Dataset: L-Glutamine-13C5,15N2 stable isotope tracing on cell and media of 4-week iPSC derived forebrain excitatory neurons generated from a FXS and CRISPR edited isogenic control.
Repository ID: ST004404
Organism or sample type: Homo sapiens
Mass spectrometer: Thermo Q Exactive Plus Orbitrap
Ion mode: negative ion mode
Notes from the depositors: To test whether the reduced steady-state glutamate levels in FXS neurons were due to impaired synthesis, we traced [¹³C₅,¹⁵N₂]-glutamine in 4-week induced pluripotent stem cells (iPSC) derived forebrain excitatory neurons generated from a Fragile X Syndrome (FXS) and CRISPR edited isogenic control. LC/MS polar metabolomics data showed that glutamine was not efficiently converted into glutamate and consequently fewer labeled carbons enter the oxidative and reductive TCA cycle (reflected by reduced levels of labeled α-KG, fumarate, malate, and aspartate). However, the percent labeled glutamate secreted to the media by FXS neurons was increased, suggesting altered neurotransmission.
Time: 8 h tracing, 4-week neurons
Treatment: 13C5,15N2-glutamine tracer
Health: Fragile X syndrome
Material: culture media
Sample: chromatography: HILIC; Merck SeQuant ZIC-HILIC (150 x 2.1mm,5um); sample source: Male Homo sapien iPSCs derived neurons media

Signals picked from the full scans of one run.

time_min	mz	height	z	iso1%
8.81	174.066	2.6e5	-	-
8.81	94.003	2.0e5	-	-
8.81	104.024	1.8e5	-	-
8.81	188.093	1.2e5	-	-
8.81	180.077	1.1e5	-	-
8.81	123.030	1.0e5	-	-
8.84	343.020	1.9e5	-	-
8.84	108.044	1.4e5	-	-
8.84	118.004	1.0e5	-	-
8.84	192.988	1.0e5	-	-
8.84	108.032	9.6e4	-	-
8.86	334.126	2.5e5	1	7
8.86	248.984	1.9e5	-	-
8.86	123.044	1.1e5	-	-
8.86	513.124	2.3e5	1	19
8.88	221.067	1.8e5	-	-
8.88	185.046	1.6e5	-	-
8.88	172.070	1.1e5	-	-
8.91	143.035	1.6e5	-	-
8.91	165.040	1.5e5	-	-
8.91	177.040	1.5e5	-	-
8.91	218.068	1.4e5	-	-
8.91	92.032	1.4e5	-	-
8.91	218.104	1.2e5	-	-
8.91	341.005	1.2e5	1	6
8.91	126.030	1.2e5	-	-
8.91	190.062	1.1e5	-	-
8.91	115.050	1.1e5	-	-
8.91	207.088	1.1e5	-	-
8.91	220.084	1.0e5	-	-
8.91	97.003	9.9e4	-	-
8.91	192.077	9.7e4	-	-
8.93	426.023	6.8e5	1	8
8.93	150.039	2.5e5	-	-
8.93	511.108	2.3e5	1	19
8.94	487.101	1.5e5	-	-
8.96	172.957	1.7e5	-	-
8.96	130.022	1.0e5	-	-
8.98	152.046	7.4e5	-	-
8.98	174.078	2.5e5	-	-
8.98	205.073	2.3e5	-	-
8.98	610.078	1.7e5	-	-
8.98	176.082	1.5e5	-	-
8.98	182.047	1.5e5	-	-
8.98	170.046	1.2e5	-	-
8.98	197.083	1.2e5	-	-
8.98	187.073	1.1e5	-	-
8.98	144.019	1.1e5	-	-
9.00	121.032	3.9e5	-	-
9.00	118.022	2.4e5	-	-
9.00	232.010	2.2e5	-	-
9.00	611.079	1.6e5	1	40
9.00	192.017	1.0e5	-	-
9.01	606.076	7.6e5	-	-
9.01	246.968	3.8e5	-	-
9.03	99.008	2.1e5	-	-
9.03	258.039	1.8e5	1	3
9.03	90.970	1.4e5	-	-
9.05	613.141	2.1e5	1	57
9.05	103.039	1.2e5	-	-
9.05	136.990	1.2e5	-	-
9.05	209.069	1.2e5	-	-
9.08	136.051	6.9e5	-	-
9.08	111.008	3.2e5	-	-
9.08	209.030	2.7e5	-	-
9.08	203.068	1.8e5	-	-
9.08	324.946	1.8e5	-	-
9.08	146.017	1.3e5	-	-
9.08	74.992	1.1e5	-	-
9.10	145.013	5.4e5	-	-
9.10	150.030	3.3e5	-	-
9.10	105.037	1.6e5	-	-
9.10	160.024	1.5e5	-	-
9.12	361.018	4.9e5	1	11
9.13	379.029	1.7e5	-	-
9.15	338.989	5.5e5	1	7
9.15	148.023	1.4e5	-	-
9.15	150.970	1.3e5	-	-
9.15	399.010	1.2e5	-	-
9.17	259.971	2.2e5	-	-
9.17	275.125	1.1e5	1	16
9.17	281.031	9.8e4	-	-
9.17	102.027	9.7e4	-	-
9.18	357.948	1.2e5	-	-
9.20	80.964	4.4e5	-	-
9.20	266.968	3.3e5	1	6
9.20	135.020	2.5e5	-	-
9.20	261.029	1.5e5	-	-
9.22	311.169	3.2e5	1	19
9.25	229.012	7.7e5	-	-
9.25	325.185	2.9e5	1	22
9.25	297.153	1.3e5	1	18
9.25	339.200	1.2e5	-	-
9.25	423.162	1.1e5	-	-
9.27	101.023	8.3e5	-	-
9.27	96.959	3.5e5	-	-
9.27	136.023	2.6e5	-	-
9.27	326.989	1.9e5	1	2
9.29	219.978	2.1e5	-	-
9.29	265.148	1.6e5	-	-
9.29	176.925	1.5e5	-	-
9.29	457.889	1.4e5	1	7
9.30	467.092	3.6e5	-	-
9.32	98.973	8.2e5	-	-
9.32	96.963	2.9e5	-	-
9.32	118.950	1.8e5	-	-
9.32	136.949	1.5e5	-	-
9.32	193.035	1.5e5	-	-
9.32	136.961	1.3e5	-	-
9.32	409.146	1.2e5	-	-
9.32	433.943	1.1e5	-	-
9.32	531.920	1.0e5	-	-
9.32	335.966	1.0e5	-	-
9.34	586.855	1.2e5	-	-
9.34	164.115	9.9e4	-	-
9.37	254.913	6.2e5	-	-
9.37	236.903	3.9e5	-	-
9.37	198.917	2.5e5	-	-
9.37	167.001	1.1e5	-	-
9.39	436.828	2.0e5	-	-
9.39	103.002	1.8e5	-	-
9.39	601.140	1.8e5	-	-
9.39	133.065	1.5e5	-	-
9.39	416.851	1.2e5	1	5
9.39	241.012	1.2e5	-	-
9.39	308.058	1.1e5	-	-
9.39	488.878	2.1e5	-	-
9.39	298.859	1.2e5	-	-
9.41	196.950	7.9e5	-	-
9.41	105.018	4.4e5	-	-
9.41	316.869	2.7e5	-	-
9.44	216.928	8.2e5	-	-
9.44	107.035	7.2e5	-	-
9.44	174.946	6.8e5	-	-
9.44	390.901	5.9e5	-	-
9.44	152.995	4.9e5	-	-
9.44	91.029	3.5e5	-	-
9.44	132.056	3.2e5	-	-
9.44	125.023	2.6e5	-	-
9.44	145.051	2.5e5	-	-
9.44	118.040	1.9e5	-	-
9.44	148.051	1.6e5	-	-
9.44	136.050	1.5e5	-	-
9.44	92.024	1.3e5	-	-
9.44	195.950	1.2e5	-	-
9.44	158.126	1.1e5	-	-
9.44	140.976	1.1e5	-	-
9.44	110.035	1.0e5	-	-
9.44	333.060	4.3e5	1	13
9.46	96.959	3.4e5	-	-
9.46	117.009	3.3e5	-	-
9.46	96.975	3.3e5	-	-
9.46	357.000	3.0e5	1	10
9.46	415.846	2.3e5	-	-
9.46	398.886	2.2e5	-	-
9.46	133.007	1.2e5	-	-
9.49	314.906	5.4e5	-	-
9.49	74.023	5.1e5	-	-
9.49	118.013	2.0e5	-	-
9.49	610.801	1.9e5	-	-
9.49	416.843	1.5e5	-	-
9.49	96.978	1.4e5	-	-
9.49	412.870	1.4e5	-	-
9.49	225.985	1.5e5	-	-
9.51	121.028	5.4e5	-	-
9.51	181.071	1.8e5	-	-
9.53	119.016	6.2e5	-	-
9.53	116.006	4.5e5	-	-
9.53	138.952	1.5e5	-	-
9.53	274.141	1.3e5	1	7
9.53	148.006	1.2e5	-	-
9.53	90.026	1.2e5	-	-
9.53	123.901	1.1e5	-	-
9.53	200.986	1.1e5	-	-
9.53	185.118	1.1e5	-	-
9.53	162.048	1.0e5	-	-
9.56	221.060	3.1e5	1	6
9.56	412.883	2.9e5	-	-
9.56	91.029	2.1e5	-	-
9.58	317.058	2.8e5	-	-
9.58	133.008	1.3e5	-	-
9.61	347.023	2.6e5	-	-
9.63	96.976	1.4e5	-	-
9.63	445.054	2.9e5	-	-
9.65	165.018	1.2e5	-	-
9.68	289.033	5.8e5	-	-
9.68	96.973	3.4e5	-	-
9.68	387.118	1.3e5	1	12
9.68	387.011	1.3e5	1	5
9.73	74.023	3.9e5	-	-
9.73	560.141	1.6e5	1	24
9.73	319.044	1.4e5	1	6
9.75	107.035	3.4e5	-	-
9.75	91.029	2.6e5	-	-
9.75	136.051	1.3e5	-	-
9.75	148.051	1.2e5	-	-
9.75	134.035	1.2e5	-	-
9.75	130.040	1.0e5	-	-
9.77	207.014	8.0e5	1	7
9.77	152.985	6.4e5	-	-
9.77	402.995	5.9e5	-	-
9.77	182.996	4.3e5	1	15
9.77	403.992	2.6e5	1	18
9.80	196.012	1.5e5	-	-
9.80	568.050	2.7e5	-	-
9.82	74.023	4.5e5	-	-
9.82	263.476	4.2e5	2	23
9.82	96.960	3.5e5	-	-
9.83	528.959	1.8e5	-	-
9.83	545.969	1.2e5	1	25
9.85	569.055	3.4e5	1	40
9.85	96.965	1.2e5	-	-
9.85	529.956	1.1e5	1	14
9.85	426.023	3.4e5	-	-
9.87	527.958	5.9e5	-	-
9.87	96.972	1.1e5	-	-
9.89	96.008	1.8e5	-	-
9.92	213.007	2.2e5	-	-
9.94	96.972	1.1e5	-	-
9.97	317.099	1.6e5	1	12
10.02	132.029	1.1e5	-	-
10.02	196.894	9.9e4	-	-
10.06	82.028	7.3e5	-	-
10.06	98.023	6.0e5	-	-
10.06	108.019	5.4e5	-	-
10.06	93.008	5.4e5	-	-
10.06	160.051	4.4e5	-	-
10.06	202.073	4.0e5	-	-
10.06	119.024	3.8e5	-	-
10.06	184.062	2.9e5	-	-
10.06	164.046	2.6e5	-	-
10.06	174.067	2.6e5	-	-
10.06	89.013	2.2e5	-	-
10.06	188.057	2.1e5	-	-
10.06	178.061	2.0e5	-	-
10.06	156.056	2.0e5	-	-
10.06	147.030	1.9e5	-	-
10.06	225.089	1.8e5	-	-
10.06	228.089	1.8e5	-	-
10.06	160.062	1.8e5	-	-
10.06	132.019	1.8e5	-	-
10.06	199.062	1.7e5	-	-
10.06	165.077	1.6e5	-	-
10.06	243.100	1.5e5	-	-
10.06	94.003	1.5e5	-	-
10.06	226.073	1.5e5	-	-
10.06	230.105	1.5e5	-	-
10.06	241.084	1.5e5	-	-
10.06	174.078	1.4e5	-	-
10.06	255.100	1.4e5	-	-
10.06	146.054	1.4e5	-	-
10.06	232.084	1.3e5	-	-
10.06	135.067	1.3e5	-	-
10.06	229.084	1.2e5	-	-
10.06	213.078	1.2e5	-	-
10.06	76.003	1.2e5	-	-
10.06	242.105	1.1e5	-	-
10.06	237.089	1.1e5	-	-
10.06	148.062	1.1e5	-	-
10.06	176.057	1.1e5	-	-
10.06	180.077	1.0e5	-	-
10.06	230.068	1.0e5	-	-
10.06	240.089	1.0e5	-	-
10.06	239.105	1.0e5	-	-
10.06	172.051	9.9e4	-	-
10.06	224.094	9.7e4	-	-
10.09	563.114	2.3e5	-	-
10.11	615.260	2.1e5	-	-
10.14	93.033	4.5e5	-	-
10.14	155.045	1.0e5	-	-
10.14	425.081	4.9e5	1	17
10.14	287.079	1.6e5	-	-
10.14	288.083	1.2e5	-	-
10.16	146.045	5.4e5	-	-
10.16	121.028	4.3e5	-	-
10.16	461.028	3.5e5	-	-
10.16	443.017	3.3e5	-	-
10.16	306.094	3.3e5	1	22
10.16	629.276	2.1e5	-	-
10.16	290.090	1.9e5	1	5
10.16	286.070	1.4e5	-	-
10.16	521.021	1.4e5	-	-
10.16	307.090	1.2e5	-	-
10.16	406.078	1.2e5	-	-
10.16	429.088	1.1e5	-	-
10.16	308.101	5.9e5	-	-
10.16	607.175	3.8e5	1	25
10.16	309.097	3.0e5	1	10
10.18	151.037	5.6e5	-	-
10.18	96.008	5.0e5	-	-
10.18	130.032	3.6e5	-	-
10.18	200.056	2.0e5	-	-
10.18	629.158	9.6e4	-	-
10.19	303.102	1.8e5	-	-
10.21	325.066	3.5e5	1	13
10.21	423.043	3.2e5	1	14
10.21	226.035	1.2e5	-	-
10.21	471.066	1.0e5	-	-
10.23	149.008	2.9e5	-	-
10.23	168.972	1.8e5	-	-
10.26	473.072	8.0e5	1	18
10.26	185.154	1.3e5	-	-
10.28	168.986	2.6e5	-	-
10.30	170.984	4.3e5	-	-
10.30	168.973	2.6e5	-	-
10.33	136.051	7.8e5	-	-
10.33	168.988	2.7e5	-	-
10.33	158.046	2.1e5	-	-
10.33	228.089	1.9e5	-	-
10.33	169.051	1.8e5	-	-
10.33	205.073	1.4e5	-	-
10.33	211.073	1.4e5	-	-
10.33	174.078	1.3e5	-	-
10.33	225.089	1.3e5	-	-
10.33	241.084	1.3e5	-	-
10.33	203.057	1.2e5	-	-
10.33	172.051	1.2e5	-	-
10.33	199.073	1.2e5	-	-
10.33	147.030	1.2e5	-	-
10.33	117.045	1.2e5	-	-
10.33	132.019	1.2e5	-	-
10.33	185.046	1.1e5	-	-
10.33	155.036	1.1e5	-	-
10.33	190.062	9.8e4	-	-
10.35	82.040	4.5e5	-	-
10.35	289.068	3.9e5	1	12
10.35	271.058	1.6e5	1	7
10.35	137.046	9.7e4	-	-
10.38	169.980	3.2e5	-	-
10.38	336.888	1.2e5	-	-
10.42	168.973	2.3e5	-	-
10.42	321.131	1.3e5	1	9
10.42	210.991	1.0e5	-	-
10.47	338.067	2.7e5	1	11
10.50	225.985	4.2e5	1	6
10.50	205.035	2.8e5	1	15
10.50	236.023	1.5e5	1	4
10.52	209.030	3.8e5	-	-
10.52	313.004	2.0e5	-	-
10.55	165.040	7.3e5	-	-
10.55	88.987	6.3e5	-	-
10.55	254.991	1.1e5	1	5
10.55	74.992	1.1e5	-	-
10.59	244.952	1.6e5	-	-
10.62	138.970	4.5e5	-	-
10.62	264.943	2.9e5	-	-
10.64	401.051	1.1e5	-	-
10.67	136.051	7.1e5	-	-
10.67	633.128	1.3e5	1	58
10.69	307.578	4.5e5	2	64
10.69	247.057	2.9e5	1	13
10.69	667.066	1.5e5	-	-
10.69	275.018	1.5e5	-	-
10.69	668.065	1.1e5	-	-
10.70	669.062	1.1e5	1	43
10.72	709.114	2.6e5	1	63
10.72	306.575	2.5e5	2	63
10.72	261.073	1.6e5	-	-
10.72	620.171	1.3e5	-	-
10.72	622.177	1.2e5	1	40
10.72	229.046	1.1e5	-	-
10.72	715.130	1.0e5	-	-
10.72	94.992	9.7e4	-	-
10.74	621.180	1.2e5	-	-
10.74	174.012	1.0e5	-	-
10.76	174.937	4.6e5	-	-
10.76	143.045	1.1e5	-	-
10.76	169.097	1.1e5	-	-
10.76	71.012	9.9e4	-	-
10.79	98.955	5.3e5	-	-
10.79	117.020	5.3e5	-	-
10.79	149.082	1.9e5	-	-
10.79	118.941	1.8e5	-	-
10.79	98.963	9.7e4	-	-
10.81	194.936	3.9e5	-	-
10.81	244.084	2.8e5	-	-
10.81	266.116	1.6e5	-	-
10.81	279.100	1.1e5	-	-
10.81	310.106	9.6e4	-	-
10.82	254.904	1.2e5	-	-
10.84	216.909	3.8e5	-	-
10.84	216.919	1.7e5	-	-
10.86	84.019	2.9e5	-	-
10.86	223.074	2.9e5	-	-
10.86	294.994	2.3e5	-	-
10.86	187.098	2.0e5	-	-
10.86	483.959	1.7e5	1	24
10.86	126.055	1.5e5	-	-
10.86	233.104	1.4e5	-	-
10.86	296.127	1.2e5	-	-
10.86	240.100	1.1e5	-	-
10.86	232.120	9.9e4	-	-
10.86	246.100	2.5e5	1	4
10.88	166.061	8.5e5	-	-
10.88	152.046	8.4e5	-	-
10.88	158.046	8.2e5	-	-
10.88	184.062	7.9e5	-	-
10.88	210.078	7.6e5	-	-
10.88	135.055	7.6e5	-	-
10.88	174.066	7.4e5	-	-
